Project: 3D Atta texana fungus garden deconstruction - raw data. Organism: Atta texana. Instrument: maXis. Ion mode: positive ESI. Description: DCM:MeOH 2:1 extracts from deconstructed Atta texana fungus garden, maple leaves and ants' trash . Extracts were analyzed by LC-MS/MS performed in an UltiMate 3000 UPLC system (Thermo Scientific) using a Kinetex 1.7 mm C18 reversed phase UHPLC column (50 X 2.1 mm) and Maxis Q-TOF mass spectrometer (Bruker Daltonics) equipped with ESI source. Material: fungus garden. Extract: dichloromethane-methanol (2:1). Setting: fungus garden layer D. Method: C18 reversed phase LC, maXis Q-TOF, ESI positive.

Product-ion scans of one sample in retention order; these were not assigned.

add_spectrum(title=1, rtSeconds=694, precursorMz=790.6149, ms2={146.012: 4, 147.111: 4, 156.984: 4, 201.162: 4, 310.304: 3, 402.269: 3, 420.271: 21, 421.274: 8, 722.626: 100, 723.631: 44, 724.641: 6, 787.579: 4})

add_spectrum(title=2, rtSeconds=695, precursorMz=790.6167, ms2={120.982: 3, 121.106: 5, 123.077: 4, 135.075: 4, 239.239: 4, 340.286: 3, 349.205: 3, 420.270: 10, 421.268: 9, 441.255: 3, 722.627: 100, 723.633: 50, 724.612: 9, 788.505: 4, 790.610: 3})

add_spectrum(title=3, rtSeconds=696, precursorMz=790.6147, ms2={172.096: 4, 178.077: 4, 271.246: 5, 420.267: 23, 547.467: 5, 722.627: 100, 723.631: 58, 724.630: 20, 787.378: 3, 789.087: 4})

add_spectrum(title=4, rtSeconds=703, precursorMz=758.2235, ms2={149.045: 11, 167.051: 46, 168.051: 12, 221.083: 14, 225.039: 31, 226.041: 9, 228.014: 9, 239.092: 57, 240.094: 15, 241.087: 10, 281.048: 21, 285.003: 10, 299.058: 100, 300.056: 14, 301.059: 13, 341.016: 10, 343.009: 18, 355.076: 24, 356.068: 10, 359.027: 47, 360.026: 15, 361.030: 23, 415.037: 28, 416.027: 12, 417.037: 9, 429.090: 13, 430.089: 10, 503.105: 19})

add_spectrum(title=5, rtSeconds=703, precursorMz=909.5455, ms2={319.222: 4, 388.206: 4, 524.188: 4, 525.218: 4, 537.223: 6, 553.221: 87, 554.229: 52, 555.221: 7, 556.177: 5, 557.246: 4, 584.251: 5, 597.207: 8, 597.255: 4, 598.215: 4, 608.268: 4, 608.410: 4, 609.249: 4, 628.219: 5, 629.235: 100, 630.244: 36, 631.242: 6, 633.269: 5, 642.511: 4, 833.517: 4, 839.645: 5, 907.534: 21, 909.548: 26})

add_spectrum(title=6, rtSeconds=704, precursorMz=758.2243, ms2={147.064: 12, 149.044: 13, 167.053: 34, 168.055: 8, 225.042: 13, 227.033: 6, 239.093: 55, 241.095: 14, 268.981: 5, 281.052: 11, 299.064: 100, 300.065: 15, 301.051: 6, 303.022: 6, 344.976: 10, 355.070: 24, 356.067: 9, 359.028: 66, 360.029: 24, 361.021: 12, 373.080: 6, 374.074: 6, 415.025: 16, 416.029: 5, 417.036: 7, 429.086: 20, 430.097: 9, 503.110: 8})

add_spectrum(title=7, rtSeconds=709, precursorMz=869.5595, ms2={158.964: 5, 221.044: 7, 293.060: 5, 299.075: 5, 363.189: 5, 459.212: 7, 503.245: 6, 533.258: 40, 534.262: 15, 592.277: 26, 593.274: 100, 594.282: 48, 595.279: 7, 867.174: 6, 869.558: 40})

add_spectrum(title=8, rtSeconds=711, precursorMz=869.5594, ms2={220.060: 3, 295.190: 4, 533.255: 39, 534.259: 13, 535.259: 5, 592.269: 40, 593.274: 100, 594.279: 33, 809.043: 3, 869.562: 63})

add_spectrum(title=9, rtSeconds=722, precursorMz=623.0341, ms2={123.991: 10, 125.993: 14, 165.122: 9, 188.009: 12, 204.972: 12, 224.987: 9, 228.967: 8, 229.911: 8, 273.012: 10, 287.944: 10, 289.931: 13, 290.918: 11, 291.934: 10, 329.955: 10, 331.959: 13, 351.962: 9, 353.954: 33, 393.963: 24, 413.979: 42, 415.974: 27, 455.987: 24, 475.999: 34, 477.986: 55, 540.004: 100, 541.011: 19, 558.020: 45, 621.390: 8, 623.031: 68})

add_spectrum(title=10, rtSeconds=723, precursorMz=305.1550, ms2={119.084: 11, 135.122: 7, 179.099: 6, 179.142: 7, 242.118: 6, 289.275: 11, 303.154: 6, 305.155: 100})

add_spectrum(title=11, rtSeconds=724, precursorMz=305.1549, ms2={111.042: 4, 132.077: 4, 149.051: 5, 259.163: 4, 262.176: 4, 303.306: 4, 305.156: 100})

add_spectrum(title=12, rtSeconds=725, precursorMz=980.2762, ms2={167.054: 33, 221.080: 12, 225.039: 50, 226.042: 7, 239.092: 89, 240.094: 16, 241.090: 10, 281.047: 19, 295.100: 11, 299.059: 100, 300.061: 23, 301.056: 13, 341.015: 9, 355.068: 68, 356.066: 24, 357.061: 10, 359.024: 56, 360.026: 22, 361.020: 10, 373.080: 8, 415.037: 25, 416.034: 7, 417.032: 7, 418.989: 10, 429.087: 51, 430.089: 24, 431.084: 12, 503.103: 16})

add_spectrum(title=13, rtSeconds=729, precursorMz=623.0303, ms2={245.935: 4, 248.920: 5, 269.935: 7, 274.929: 6, 282.275: 4, 287.952: 4, 289.944: 11, 290.925: 5, 291.940: 4, 329.956: 5, 331.950: 16, 333.954: 5, 351.959: 6, 353.957: 5, 393.968: 24, 395.959: 7, 413.979: 14, 414.962: 5, 415.971: 12, 455.988: 20, 457.988: 7, 475.995: 19, 476.993: 4, 477.989: 49, 540.006: 100, 541.013: 7, 558.017: 34, 623.032: 100})

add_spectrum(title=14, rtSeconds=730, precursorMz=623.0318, ms2={125.989: 5, 204.972: 6, 245.932: 5, 269.938: 4, 311.949: 5, 329.957: 8, 331.952: 15, 349.956: 5, 351.958: 7, 353.959: 5, 354.944: 6, 371.968: 7, 373.961: 5, 393.968: 21, 413.977: 10, 414.964: 4, 415.970: 19, 455.986: 19, 457.981: 10, 475.993: 29, 477.990: 45, 478.976: 5, 478.998: 7, 540.005: 87, 541.011: 13, 558.016: 35, 559.034: 4, 623.031: 100})

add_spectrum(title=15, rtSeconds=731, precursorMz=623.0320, ms2={245.934: 5, 269.933: 5, 287.949: 6, 289.944: 10, 290.933: 5, 291.935: 4, 329.959: 5, 331.953: 15, 333.947: 5, 336.948: 4, 351.959: 12, 353.949: 7, 373.964: 4, 391.977: 5, 393.968: 25, 395.966: 9, 413.979: 18, 415.970: 18, 455.988: 27, 457.979: 5, 475.994: 21, 477.987: 41, 478.989: 5, 540.007: 93, 541.008: 14, 558.013: 32, 559.023: 4, 623.031: 100})

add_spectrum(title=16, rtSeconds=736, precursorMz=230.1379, ms2={106.027: 3, 107.057: 21, 109.074: 4, 118.067: 3, 119.950: 3, 124.085: 54, 125.088: 3, 131.060: 6, 132.954: 4, 148.083: 74, 149.079: 35, 150.076: 3, 155.974: 2, 160.085: 2, 172.082: 14, 173.080: 4, 174.100: 4, 187.088: 2, 188.102: 4, 189.111: 25, 190.112: 5, 212.112: 3, 230.138: 100})

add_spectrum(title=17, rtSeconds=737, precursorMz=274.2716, ms2={100.072: 3, 106.086: 11, 107.083: 3, 134.069: 3, 148.085: 3, 171.028: 3, 173.085: 4, 174.099: 3, 188.113: 3, 191.075: 3, 192.062: 3, 213.111: 4, 214.070: 3, 215.129: 3, 217.100: 3, 230.242: 6, 231.143: 7, 236.876: 4, 254.249: 6, 256.264: 25, 257.262: 6, 274.272: 100})

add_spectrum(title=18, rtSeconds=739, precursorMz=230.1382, ms2={97.072: 2, 106.044: 1, 107.056: 27, 108.048: 3, 113.942: 1, 124.084: 39, 125.089: 4, 128.054: 2, 131.054: 1, 142.119: 1, 148.084: 18, 148.113: 1, 148.137: 1, 149.080: 17, 150.081: 7, 172.081: 6, 173.083: 3, 189.110: 11, 190.081: 1, 190.110: 3, 197.104: 1, 203.132: 1, 213.108: 2, 215.014: 1, 215.109: 1, 230.137: 100})

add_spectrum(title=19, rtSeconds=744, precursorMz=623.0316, ms2={269.935: 4, 289.941: 5, 291.937: 4, 309.953: 3, 329.960: 5, 331.952: 9, 333.948: 4, 351.960: 8, 353.953: 3, 393.970: 23, 395.967: 4, 413.976: 13, 415.972: 10, 455.986: 20, 457.984: 6, 475.992: 24, 477.988: 37, 478.987: 4, 540.005: 100, 541.010: 7, 558.016: 32, 559.016: 3, 623.031: 88})

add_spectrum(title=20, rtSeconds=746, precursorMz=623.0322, ms2={245.934: 4, 287.945: 4, 289.943: 7, 290.927: 4, 291.937: 6, 311.948: 4, 331.952: 13, 351.959: 10, 352.945: 4, 373.964: 4, 393.969: 24, 395.966: 6, 411.980: 4, 413.974: 15, 415.971: 14, 455.987: 20, 457.983: 9, 475.993: 24, 477.987: 44, 478.984: 4, 540.005: 100, 541.007: 11, 558.017: 35, 623.031: 98})

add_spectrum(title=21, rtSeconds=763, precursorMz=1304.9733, ms2={172.999: 6, 223.915: 5, 280.930: 5, 347.935: 6, 372.980: 5, 381.811: 5, 464.818: 6, 622.037: 22, 623.059: 7, 683.945: 20, 684.957: 9, 685.963: 11, 701.962: 100, 702.967: 16, 703.960: 47, 704.957: 5, 711.943: 6, 713.954: 9, 722.967: 5, 726.975: 7, 777.243: 5, 838.535: 5, 849.510: 6, 862.036: 5, 935.385: 5, 1004.784: 6, 1011.498: 6, 1304.975: 31})

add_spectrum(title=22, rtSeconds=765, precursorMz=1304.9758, ms2={260.885: 5, 324.919: 6, 414.996: 5, 466.847: 6, 507.064: 7, 549.105: 5, 622.036: 40, 656.675: 5, 683.955: 18, 685.962: 7, 701.966: 100, 702.966: 21, 703.966: 61, 704.966: 12, 711.946: 11, 713.959: 9, 747.965: 5, 762.302: 6, 904.003: 6, 962.820: 5, 994.857: 8, 1026.972: 7, 1057.121: 8, 1108.239: 5, 1113.756: 8, 1304.977: 36})

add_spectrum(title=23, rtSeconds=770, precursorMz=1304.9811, ms2={618.807: 5, 622.026: 28, 625.279: 5, 639.799: 6, 644.000: 5, 683.938: 10, 685.943: 8, 701.964: 100, 702.961: 20, 703.962: 22, 710.312: 5, 711.943: 9, 713.951: 9, 724.988: 8, 725.986: 5, 788.995: 5, 793.588: 5, 831.055: 4, 936.475: 5, 1173.120: 5, 1304.973: 30})

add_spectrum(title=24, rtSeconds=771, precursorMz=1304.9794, ms2={189.165: 6, 306.887: 5, 599.957: 6, 622.024: 24, 683.972: 19, 685.965: 12, 701.961: 100, 702.970: 25, 703.964: 48, 704.964: 7, 705.989: 5, 711.946: 6, 713.957: 7, 721.946: 5, 724.963: 9, 727.967: 5, 762.182: 5, 800.804: 5, 813.227: 5, 861.907: 5, 881.046: 6, 884.077: 7, 983.113: 5, 1009.596: 6, 1014.307: 5, 1244.990: 6, 1278.326: 5})

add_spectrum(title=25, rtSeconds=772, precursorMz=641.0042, ms2={324.956: 17, 327.061: 15, 476.001: 23, 488.840: 13, 492.121: 13, 510.935: 13, 513.403: 16, 520.615: 15, 556.195: 22, 564.740: 14, 582.013: 18, 588.901: 15, 602.013: 100, 603.018: 17, 622.047: 37})

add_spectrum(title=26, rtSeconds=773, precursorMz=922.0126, ms2={350.768: 5, 511.357: 5, 534.896: 6, 537.086: 5, 622.031: 25, 639.793: 5, 644.996: 5, 671.473: 6, 695.011: 6, 735.115: 6, 813.940: 7, 833.942: 5, 922.014: 100})

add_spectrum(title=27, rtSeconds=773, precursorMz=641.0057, ms2={218.991: 32, 221.158: 30, 375.353: 33, 390.991: 30, 456.801: 34, 458.992: 33, 548.870: 35, 601.965: 35, 602.041: 100, 622.021: 58})

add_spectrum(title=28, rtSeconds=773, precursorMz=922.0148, ms2={136.117: 5, 192.910: 4, 243.922: 5, 269.045: 4, 297.154: 5, 305.134: 5, 429.095: 6, 474.955: 5, 479.756: 5, 514.756: 5, 622.022: 17, 622.983: 4, 644.008: 4, 653.832: 5, 677.992: 7, 737.407: 5, 754.436: 6, 783.949: 4, 922.015: 100})

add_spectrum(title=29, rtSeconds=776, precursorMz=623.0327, ms2={204.972: 3, 269.936: 5, 287.946: 5, 289.942: 8, 290.925: 5, 311.945: 4, 329.957: 4, 331.952: 12, 351.960: 9, 353.953: 6, 373.964: 4, 393.969: 22, 395.967: 6, 411.981: 4, 413.974: 17, 415.973: 16, 455.987: 20, 457.982: 7, 475.993: 22, 477.988: 39, 478.987: 4, 540.005: 100, 541.008: 12, 558.016: 34, 559.019: 4, 623.031: 89})

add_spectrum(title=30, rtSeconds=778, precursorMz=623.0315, ms2={269.935: 4, 287.948: 4, 289.941: 6, 290.925: 5, 291.937: 5, 329.955: 4, 331.951: 13, 333.947: 4, 351.957: 9, 353.954: 5, 373.963: 4, 393.969: 21, 395.965: 4, 413.975: 13, 415.970: 15, 455.985: 20, 457.981: 7, 475.992: 24, 477.988: 38, 478.989: 4, 540.006: 100, 541.007: 12, 558.015: 33, 559.016: 4, 623.031: 96})

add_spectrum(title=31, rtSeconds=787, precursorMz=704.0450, ms2={244.054: 8, 320.954: 7, 398.913: 5, 404.752: 5, 468.846: 5, 583.047: 4, 602.030: 13, 622.014: 8, 623.047: 7, 644.012: 100, 645.017: 13, 685.989: 5})

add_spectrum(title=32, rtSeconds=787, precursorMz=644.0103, ms2={123.992: 9, 273.043: 5, 314.830: 5, 315.099: 7, 318.934: 5, 328.923: 5, 397.822: 5, 402.475: 7, 432.901: 5, 442.800: 6, 444.963: 6, 455.995: 7, 484.946: 6, 543.004: 5, 562.000: 6, 602.023: 24, 644.009: 100})

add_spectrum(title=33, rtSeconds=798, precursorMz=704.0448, ms2={145.047: 7, 393.957: 7, 400.909: 5, 482.913: 5, 496.985: 7, 520.009: 6, 580.370: 5, 601.984: 6, 602.031: 18, 617.992: 6, 620.748: 6, 622.034: 6, 623.024: 9, 644.011: 100, 645.031: 11})

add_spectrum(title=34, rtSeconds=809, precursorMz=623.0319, ms2={269.935: 4, 287.945: 5, 289.944: 7, 290.926: 5, 291.935: 3, 309.953: 3, 329.956: 4, 331.952: 12, 349.960: 3, 351.960: 10, 353.955: 5, 373.963: 3, 393.969: 24, 395.964: 4, 413.976: 14, 415.972: 15, 455.986: 20, 457.982: 6, 475.993: 23, 477.988: 41, 478.986: 5, 540.005: 100, 541.009: 11, 558.016: 32, 559.018: 4, 623.032: 88})

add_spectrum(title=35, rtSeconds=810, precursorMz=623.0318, ms2={269.935: 4, 287.945: 4, 289.941: 8, 290.925: 5, 291.937: 4, 329.959: 5, 331.953: 10, 333.947: 4, 351.958: 9, 352.942: 4, 353.956: 5, 373.961: 3, 393.969: 22, 395.964: 4, 411.980: 4, 413.976: 17, 415.971: 15, 455.986: 21, 457.983: 7, 475.992: 24, 477.989: 41, 478.986: 5, 540.006: 100, 541.010: 13, 558.017: 32, 559.018: 4, 623.032: 98})

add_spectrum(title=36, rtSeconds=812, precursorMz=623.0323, ms2={125.988: 3, 287.946: 5, 289.942: 8, 290.928: 4, 291.939: 5, 329.955: 4, 331.953: 12, 333.950: 4, 351.959: 10, 353.954: 4, 373.964: 4, 393.969: 23, 395.967: 5, 413.975: 13, 415.971: 14, 455.986: 18, 457.983: 9, 475.993: 23, 477.988: 40, 478.992: 4, 540.006: 100, 541.009: 13, 558.016: 36, 559.017: 4, 623.032: 91})

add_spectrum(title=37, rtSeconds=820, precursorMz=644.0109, ms2={254.122: 4, 309.793: 6, 316.944: 8, 326.967: 6, 338.873: 5, 358.115: 5, 373.965: 6, 383.124: 6, 383.258: 5, 399.957: 4, 401.902: 5, 467.107: 5, 491.114: 5, 518.995: 6, 562.009: 6, 602.022: 27, 626.355: 5, 639.969: 10, 644.011: 100})

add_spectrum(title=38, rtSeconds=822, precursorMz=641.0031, ms2={326.811: 12, 341.074: 12, 387.056: 11, 485.266: 13, 522.825: 11, 539.998: 13, 602.021: 100})

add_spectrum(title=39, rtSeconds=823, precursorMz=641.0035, ms2={176.982: 19, 223.095: 28, 362.026: 19, 480.153: 18, 581.996: 17, 602.024: 100, 619.966: 16})

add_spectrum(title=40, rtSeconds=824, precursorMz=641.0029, ms2={277.106: 21, 517.998: 17, 602.026: 100, 603.011: 24})

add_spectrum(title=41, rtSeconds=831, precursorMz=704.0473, ms2={94.957: 7, 167.056: 5, 209.043: 7, 293.150: 6, 310.996: 5, 319.213: 5, 361.017: 7, 406.902: 5, 413.800: 5, 423.934: 5, 534.853: 6, 602.032: 9, 644.009: 100, 645.013: 26, 646.018: 7})

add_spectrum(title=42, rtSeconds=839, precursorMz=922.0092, ms2={223.095: 5, 329.985: 4, 622.033: 13, 644.010: 6, 779.130: 4, 922.013: 100})

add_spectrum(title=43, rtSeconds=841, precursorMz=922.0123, ms2={267.160: 5, 299.033: 5, 304.123: 5, 461.891: 5, 505.808: 6, 644.011: 6, 695.961: 5, 699.764: 6, 711.927: 5, 922.011: 100})

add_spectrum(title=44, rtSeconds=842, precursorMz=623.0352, ms2={125.989: 4, 269.936: 4, 287.947: 4, 289.943: 7, 290.927: 5, 291.938: 4, 329.959: 4, 331.954: 11, 333.951: 4, 351.962: 9, 352.946: 3, 353.955: 5, 373.965: 3, 391.976: 4, 393.972: 21, 395.967: 4, 413.978: 15, 415.973: 13, 455.988: 20, 457.985: 6, 475.995: 25, 477.991: 39, 478.990: 5, 540.009: 100, 541.010: 11, 558.020: 36, 559.022: 4, 623.035: 82})
